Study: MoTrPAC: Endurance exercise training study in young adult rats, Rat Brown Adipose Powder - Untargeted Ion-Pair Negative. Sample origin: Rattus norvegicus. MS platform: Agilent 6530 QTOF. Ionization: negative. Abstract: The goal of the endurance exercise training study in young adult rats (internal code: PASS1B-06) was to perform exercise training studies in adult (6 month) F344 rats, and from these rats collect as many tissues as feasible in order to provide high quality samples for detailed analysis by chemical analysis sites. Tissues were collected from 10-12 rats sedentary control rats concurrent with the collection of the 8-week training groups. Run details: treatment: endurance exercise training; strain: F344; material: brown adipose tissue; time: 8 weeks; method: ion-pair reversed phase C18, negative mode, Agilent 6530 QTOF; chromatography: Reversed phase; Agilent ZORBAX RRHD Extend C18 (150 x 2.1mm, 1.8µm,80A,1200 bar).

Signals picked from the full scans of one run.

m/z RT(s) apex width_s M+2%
530.191 132 6.4e3 6 -
354.083 132 6.4e3 10 -
415.148 132 6.1e3 10 -
189.097 132 5.8e3 8 -
633.278 132 5.5e3 6 -
562.205 132 5.2e3 9 -
639.298 132 4.2e3 6 -
683.267 132 3.8e3 7 -
236.003 132 3.6e3 13 -
405.105 132 3.2e3 8 -
467.047 132 3.2e3 15 -
457.180 132 2.8e3 9 -
424.095 132 2.8e3 7 -
398.062 132 2.8e3 12 -
601.271 132 2.7e3 5 -
644.207 132 2.6e3 9 -
689.286 132 2.5e3 5 -
392.152 132 2.3e3 7 -
498.175 133 5.2e3 6 61
136.108 133 4.9e3 8 -
536.211 133 4.1e3 6 -
469.136 133 3.7e3 7 64
589.319 133 3.2e3 6 -
733.245 133 3.0e3 7 -
451.161 133 2.9e3 10 -
342.172 133 2.9e3 7 -
303.045 133 2.9e3 7 -
519.122 133 2.8e3 8 -
551.139 133 2.5e3 10 -
701.233 133 2.3e3 5 -
504.194 133 2.3e3 5 -
250.952 134 2.9e3 11 -
451.168 134 2.9e3 8 -
325.042 135 4.7e3 12 -
380.090 135 3.0e3 10 -
108.021 135 2.4e3 11 -
424.140 136 2.9e3 12 -
480.986 137 4.3e3 6 -
456.996 137 3.3e3 3 -
381.009 138 5.6e3 6 -
